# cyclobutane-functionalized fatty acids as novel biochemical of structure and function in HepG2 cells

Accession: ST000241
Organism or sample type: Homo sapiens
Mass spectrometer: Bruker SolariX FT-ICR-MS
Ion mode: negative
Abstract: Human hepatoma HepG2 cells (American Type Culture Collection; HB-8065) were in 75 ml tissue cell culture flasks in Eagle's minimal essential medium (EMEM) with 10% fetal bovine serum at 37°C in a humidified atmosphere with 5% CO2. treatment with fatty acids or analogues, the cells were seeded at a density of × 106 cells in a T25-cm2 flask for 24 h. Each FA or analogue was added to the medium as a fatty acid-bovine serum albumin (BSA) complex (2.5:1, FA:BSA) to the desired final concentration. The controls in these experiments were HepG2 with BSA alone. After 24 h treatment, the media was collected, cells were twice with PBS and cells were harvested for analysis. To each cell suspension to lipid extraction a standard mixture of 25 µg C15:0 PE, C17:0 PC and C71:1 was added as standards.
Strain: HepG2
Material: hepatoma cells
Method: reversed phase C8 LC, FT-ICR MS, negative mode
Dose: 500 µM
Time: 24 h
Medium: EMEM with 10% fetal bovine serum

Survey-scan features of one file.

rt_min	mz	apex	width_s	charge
0.17	827.082	1.1e5	13	-
0.21	671.067	9.2e4	12	-
0.55	827.082	7.5e4	12	-
0.70	827.085	8.5e4	7	-
1.15	827.083	5.9e4	6	-
2.59	827.080	7.7e4	4	-
2.75	671.067	8.5e4	7	-
2.90	827.083	1.0e5	16	-
3.95	671.067	1.1e5	6	-
3.96	827.083	8.6e4	21	-
4.14	671.068	8.9e4	7	-
4.45	827.083	6.4e4	4	-
4.56	671.067	7.9e4	6	-
4.59	827.083	8.6e4	6	-
4.87	671.067	9.7e4	13	-
5.50	671.067	9.6e4	17	-
6.83	671.068	1.1e5	27	-
7.36	827.081	8.6e4	5	-
7.43	650.382	6.3e4	8	-
7.62	671.068	1.0e5	27	-
7.87	827.080	7.1e4	6	-
8.05	827.082	7.0e4	13	-
8.62	827.079	1.1e5	11	-
9.13	827.083	9.7e4	11	-
9.79	827.084	1.1e5	22	-
10.52	827.082	1.0e5	6	-
10.58	459.196	9.6e4	11	-
10.79	827.082	1.1e5	10	-
10.84	671.067	1.1e5	15	-
11.17	827.082	1.3e5	12	-
11.34	981.099	9.1e4	11	-
11.66	671.068	1.4e5	20	-
11.91	827.084	1.1e5	46	-
12.15	671.068	1.0e5	19	-
12.54	731.347	1.4e5	10	-
12.66	475.204	9.1e4	11	-
12.71	671.067	1.3e5	56	-
13.04	802.540	9.3e4	4	-
13.43	671.068	1.1e5	9	-
13.53	827.082	1.3e5	59	-
13.60	802.540	1.0e5	7	-
13.66	671.068	8.7e4	5	-
13.78	802.539	8.7e4	7	-
13.80	776.525	1.2e5	36	-
13.81	671.068	1.1e5	15	-
14.17	776.525	1.1e5	6	-
14.38	749.563	1.0e5	5	-
14.67	827.080	8.5e4	16	-
14.71	806.571	1.1e5	22	-
14.73	829.557	1.3e5	15	-
14.79	341.266	1.0e5	8	-
14.97	279.162	1.3e5	12	-
15.02	981.097	1.0e5	7	-
15.07	671.068	9.8e4	19	-
15.19	827.083	1.1e5	22	-
15.20	671.068	1.2e5	13	-
15.26	341.267	9.0e4	17	-
15.28	311.166	1.4e5	15	-
15.28	777.528	1.2e5	11	-
15.35	981.097	1.1e5	13	-
15.40	803.543	1.0e5	8	-
15.53	827.084	1.1e5	9	-
15.53	671.067	9.7e4	5	-
15.61	777.528	9.9e4	15	-
15.88	522.312	9.5e4	19	-
15.95	367.212	6.5e4	8	-
16.06	404.260	8.7e4	13	-
16.09	387.229	1.0e5	9	-
16.21	750.511	1.4e5	13	-
16.24	749.564	1.3e5	22	-
16.25	855.571	1.2e5	13	-
16.30	300.202	1.2e5	4	-
16.31	671.067	1.1e5	35	-
16.31	792.520	1.0e5	15	-
16.36	297.241	8.3e4	15	-
16.40	621.380	1.1e5	9	-
16.59	385.234	1.2e5	12	-
16.64	855.572	9.4e4	7	-
16.64	297.241	7.8e4	6	-
16.68	750.511	9.6e4	13	-
16.68	333.217	9.6e4	14	-
16.88	512.291	1.3e5	22	-
16.89	445.311	1.3e5	16	-
16.89	749.563	1.1e5	79	-
16.92	832.585	1.4e5	15	-
17.09	827.082	1.0e5	24	-
17.10	671.067	1.3e5	48	-
17.10	981.100	8.1e4	8	-
17.12	833.589	8.6e4	9	-
17.16	339.197	9.3e4	12	-
17.25	855.571	1.0e5	15	-
17.28	610.361	7.9e4	13	-
17.30	833.587	1.0e5	21	-
17.34	539.310	8.1e4	11	-
17.46	827.083	1.1e5	11	-
17.54	452.265	1.4e5	9	-
17.58	830.558	9.5e4	5	-
17.60	150.763	1.3e5	11	-
17.64	321.208	8.3e4	5	-
17.67	369.297	8.7e4	7	-
17.73	790.540	1.0e5	37	-
17.91	478.277	1.4e5	11	-
17.94	651.544	7.8e4	13	-
17.97	159.435	1.2e5	13	-
17.97	790.541	9.6e4	8	-
18.04	777.529	1.0e5	20	-
18.07	473.276	8.7e4	5	-
18.18	804.556	6.8e4	10	-
18.19	373.247	7.3e4	13	-
18.24	489.293	1.2e5	7	-
18.31	327.230	6.5e4	7	-
18.33	524.291	9.9e4	4	-
18.49	816.555	9.6e4	10	-
18.51	803.543	1.3e5	106	-
18.61	375.271	1.5e5	16	-
18.61	671.067	1.0e5	39	-
18.66	777.529	1.4e5	45	-
18.76	425.264	1.2e5	11	-
18.79	791.544	1.2e5	14	-
18.80	379.260	8.3e4	17	-
18.92	401.286	1.4e5	13	-
18.95	411.286	9.1e4	13	-
18.97	457.290	1.2e5	11	-
18.98	805.559	1.1e5	13	-
19.01	367.260	8.5e4	8	-
19.07	671.068	1.4e5	41	-
19.09	303.231	1.0e5	22	-
19.10	540.310	1.1e5	19	-
19.21	747.548	1.1e5	12	-
19.24	180.115	1.2e5	23	-
19.24	817.557	1.1e5	12	-
19.31	480.293	1.3e5	10	-
19.33	975.610	1.2e5	10	-
19.34	830.557	6.7e4	7	-
19.37	961.595	8.2e4	5	-
19.42	817.559	9.2e4	10	-
19.45	827.082	1.2e5	37	-
19.54	268.874	6.8e4	23	-
19.57	764.525	1.2e5	11	-
19.60	397.270	8.6e4	7	-
19.60	803.607	7.5e4	7	-
19.60	568.342	7.4e4	7	-
19.61	747.547	1.3e5	17	-
19.64	188.788	6.2e4	9	-
19.76	256.235	1.1e5	11	-
19.79	511.465	1.1e5	12	-
19.81	831.573	8.3e4	11	-
19.85	803.607	1.0e5	13	-
20.05	563.495	1.5e5	10	-
20.05	777.529	1.3e5	7	-
20.08	859.603	8.5e4	6	-
20.11	282.250	1.4e5	15	-
20.11	499.351	7.4e4	11	-
20.12	465.298	1.5e5	15	-
20.12	720.465	1.0e5	28	-
20.16	834.593	1.0e5	6	-
20.21	803.607	9.9e4	21	-
20.21	831.638	9.2e4	11	-
20.22	817.557	8.2e4	6	-
20.27	269.209	6.9e4	10	-
20.28	827.083	1.2e5	38	-
20.28	803.543	9.9e4	11	-
20.28	880.582	7.7e4	8	-
20.37	834.591	7.6e4	5	-
20.39	671.067	1.1e5	80	-
20.42	858.655	9.0e4	8	-
20.45	859.602	1.1e5	26	-
20.45	501.306	6.9e4	14	-
20.46	831.637	8.8e4	28	-
20.48	764.525	1.2e5	53	-
20.52	269.247	4.8e4	9	-
20.64	827.083	1.1e5	12	-
20.69	806.540	6.7e4	9	-
20.70	818.534	1.2e5	52	-
20.72	821.552	8.3e4	10	-
20.81	268.874	1.0e5	122	-
20.82	775.578	8.0e4	11	-
20.87	858.656	9.1e4	22	-
20.90	502.310	1.4e5	10	-
20.91	827.083	1.0e5	7	-
20.94	855.571	1.4e5	40	-
20.96	882.538	1.1e5	12	-
21.00	268.203	5.4e4	11	-
21.03	777.529	1.2e5	24	-
21.06	806.591	1.4e5	9	-
21.08	859.600	7.8e4	7	-
21.09	764.525	9.6e4	12	-
21.14	817.558	8.4e4	12	-
21.23	804.536	1.2e5	8	-
21.29	1042.807	9.6e4	4	-
21.36	847.567	1.4e5	67	-
21.40	874.556	1.1e5	10	-
21.40	830.548	9.3e4	23	-
21.42	803.608	8.8e4	13	-
21.45	802.539	1.0e5	21	-
21.45	309.277	8.9e4	8	-
21.46	834.591	1.0e5	9	-
21.46	858.654	8.7e4	8	-
21.48	857.527	1.2e5	10	-
21.51	779.544	1.0e5	26	-
